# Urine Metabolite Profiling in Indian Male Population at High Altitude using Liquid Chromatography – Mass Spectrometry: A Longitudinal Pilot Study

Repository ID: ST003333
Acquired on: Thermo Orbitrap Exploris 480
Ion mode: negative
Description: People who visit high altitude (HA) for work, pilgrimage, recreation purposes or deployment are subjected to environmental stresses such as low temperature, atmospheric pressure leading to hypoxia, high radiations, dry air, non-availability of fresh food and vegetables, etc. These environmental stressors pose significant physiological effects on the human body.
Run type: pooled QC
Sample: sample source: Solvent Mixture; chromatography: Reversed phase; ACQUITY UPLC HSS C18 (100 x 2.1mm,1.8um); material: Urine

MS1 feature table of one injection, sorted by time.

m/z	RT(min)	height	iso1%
101.9336	12.95	3.9e6	-
197.8072	13.05	1.0e7	-
195.8101	13.05	6.8e6	-
101.9335	13.09	3.8e6	-
195.8101	13.14	6.6e6	-
128.0350	13.14	2.7e6	-
115.9205	13.18	1.5e7	-
178.0503	13.21	1.4e7	-
195.8101	13.23	7.4e6	-
132.9231	13.23	2.8e6	-
197.8072	13.24	9.8e6	-
135.8944	13.24	2.8e6	-
178.0503	13.29	1.4e7	-
132.9231	13.31	3.1e6	-
197.8071	13.39	6.5e6	-
112.9854	13.42	3.8e6	-
101.9337	13.44	3.0e6	-
197.8072	13.47	7.9e6	-
101.9335	13.49	3.8e6	-
135.8944	13.52	2.6e6	8
132.9231	13.53	2.9e6	-
112.9854	13.55	4.1e6	-
208.0719	13.55	3.4e6	-
128.0350	13.57	2.6e6	-
115.9205	13.63	1.5e7	-
101.9335	13.68	3.9e6	-
136.8913	13.75	7.3e6	-
168.9887	13.76	3.4e6	-
132.9231	13.76	2.7e6	-
195.8101	13.79	5.6e6	-
135.8944	13.79	2.8e6	-
116.9282	13.83	4.8e6	-
101.9336	13.84	3.7e6	-
128.0350	13.84	2.5e6	-
132.9231	13.88	3.0e6	-
115.9205	13.99	1.5e7	-
101.9335	14.01	3.9e6	-
112.9854	14.01	3.7e6	-
132.9231	14.02	2.9e6	-
115.9205	14.04	1.5e7	-
481.0589	14.09	1.8e7	21
136.8628	14.09	1.6e7	-
174.9555	14.09	1.3e7	-
497.0537	14.09	6.0e6	-
495.0383	14.09	5.1e6	-
192.9281	14.09	4.5e6	-
146.9229	14.09	3.7e6	-
138.8597	14.09	3.5e6	-
180.9724	14.09	3.0e6	-
471.1110	14.09	2.4e6	-
102.9566	14.09	2.3e6	-
146.9382	14.10	1.6e7	-
236.0245	14.10	1.5e7	23
180.8989	14.10	8.7e6	-
164.8353	14.10	8.5e6	-
336.8575	14.10	8.2e6	-
230.0327	14.10	6.8e6	23
228.0271	14.10	6.4e6	16
136.9094	14.10	6.3e6	-
170.8702	14.10	6.0e6	-
102.9486	14.10	5.9e6	-
252.0375	14.10	5.5e6	22
134.0607	14.10	5.5e6	-
266.0349	14.10	5.4e6	23
126.8807	14.10	5.1e6	-
326.8287	14.10	4.5e6	-
231.9307	14.10	4.4e6	-
245.0297	14.10	3.6e6	-
251.0297	14.10	3.6e6	-
172.8672	14.10	3.5e6	-
187.9411	14.10	3.4e6	-
182.8960	14.10	3.1e6	-
512.9959	14.10	2.6e6	-
128.8777	14.10	2.6e6	-
259.0453	14.10	2.5e6	-
238.0303	14.10	2.5e6	-
151.0065	14.10	2.4e6	-
362.8738	14.10	2.4e6	-
231.0505	14.12	8.1e6	24
245.0661	14.12	7.9e6	20
244.0401	14.12	5.5e6	24
228.0089	14.12	4.9e6	20
395.1152	14.12	4.3e6	27
201.8012	14.12	4.1e6	-
267.0427	14.12	3.8e6	-
393.0997	14.12	2.5e6	-
135.0295	14.12	2.3e6	-
128.0350	14.14	1.9e7	6
232.0583	14.14	1.4e7	21
379.1205	14.14	1.3e7	22
255.8210	14.14	7.9e6	-
257.8181	14.14	7.8e6	-
225.0588	14.14	6.0e6	15
459.0771	14.14	5.6e6	-
207.8359	14.14	5.5e6	-
199.0967	14.14	4.5e6	-
219.8445	14.14	4.1e6	-
449.1291	14.14	4.0e6	27
225.0687	14.14	3.7e6	19
177.0398	14.14	3.4e6	12
158.8461	14.14	3.3e6	-
221.8416	14.14	3.2e6	-
125.8729	14.14	3.1e6	-
259.8151	14.14	2.8e6	-
475.0718	14.14	2.2e6	-
239.0743	14.14	2.2e6	-
193.8148	14.15	5.3e6	-
126.0306	14.17	8.9e6	-
227.1280	14.17	3.0e6	-
196.8105	14.17	2.7e6	-
161.0449	14.17	2.4e6	-
151.0607	14.19	4.6e6	-
198.8076	14.19	3.9e6	-
164.8358	14.20	7.1e6	-
147.0294	14.20	2.6e6	-
243.1228	14.20	2.3e6	18
159.0657	14.22	3.2e6	-
238.0765	14.23	1.0e7	5
119.0347	14.23	7.8e6	-
201.1124	14.23	4.9e6	-
112.0514	14.23	4.1e6	-
129.0190	14.23	3.7e6	-
185.0812	14.23	2.8e6	-
163.8463	14.23	2.5e6	-
171.0656	14.23	2.4e6	-
247.0718	14.23	2.3e6	30
194.0451	14.23	2.2e6	-
128.0351	14.25	1.5e7	-
193.8148	14.25	8.0e6	-
205.8388	14.25	6.4e6	-
201.8012	14.27	1.8e7	-
181.0710	14.27	2.7e6	-
157.0500	14.27	2.4e6	-
173.0812	14.28	3.3e6	-
117.9284	14.28	3.0e6	-
100.9334	14.28	2.9e6	-
134.8942	14.28	2.5e6	-
127.0146	14.30	2.9e6	-
195.8137	14.30	2.4e6	-
161.8492	14.32	2.9e6	-
126.0306	14.33	8.5e6	-
116.9283	14.33	8.0e6	-
112.9853	14.33	6.3e6	-
151.0607	14.35	3.8e6	-
201.1124	14.36	4.0e6	14
179.0707	14.40	5.0e6	10
116.9283	14.40	4.2e6	-
187.0969	14.43	6.6e6	11
116.9283	14.44	3.3e6	-
127.0146	14.48	3.0e6	-
173.0812	14.49	3.0e6	-
193.8149	14.51	4.3e6	-
126.0307	14.53	7.4e6	-
151.0607	14.53	3.3e6	-
179.0536	14.56	4.8e6	-
201.1123	14.56	3.4e6	-
173.0813	14.56	2.6e6	-
201.8012	14.57	8.7e6	-
129.0190	14.57	2.6e6	-
134.0608	14.59	3.3e6	-
160.8414	14.61	8.7e6	-
126.0306	14.61	8.1e6	-
127.0146	14.64	3.2e6	-
201.1124	14.67	3.3e6	-
173.0812	14.67	2.6e6	-
179.0536	14.72	4.6e6	-
187.0969	14.74	6.3e6	-
159.0657	14.77	2.7e6	-
119.0347	14.83	6.6e6	-
201.1124	14.85	2.8e6	-
151.0607	14.85	2.6e6	-
119.0347	14.90	5.9e6	-
127.0146	14.91	3.0e6	-
173.0812	14.91	2.3e6	-
193.8148	14.95	3.3e6	-
151.0607	14.95	2.5e6	-
129.0190	14.95	2.4e6	-
119.0347	14.98	5.8e6	-
201.1124	15.00	2.8e6	-
193.8148	15.04	3.0e6	-
112.0514	15.08	2.5e6	-
173.0812	15.08	2.4e6	-
126.0306	15.09	8.3e6	-
151.0607	15.09	2.6e6	-
159.0656	15.13	2.5e6	-
129.0190	15.13	2.3e6	-
160.8414	15.14	6.0e6	-
193.8148	15.16	3.2e6	-
119.0347	15.22	6.0e6	-
127.0146	15.22	3.1e6	-
179.0535	15.30	4.1e6	-
134.0608	15.30	2.8e6	-
159.0656	15.30	2.3e6	-
201.8012	15.32	6.8e6	-
127.0148	15.34	2.4e6	-
151.0607	15.37	2.4e6	-
112.0514	15.37	2.3e6	-
187.0968	15.38	3.7e6	-
179.0536	15.43	3.8e6	-
187.0969	15.43	3.5e6	-
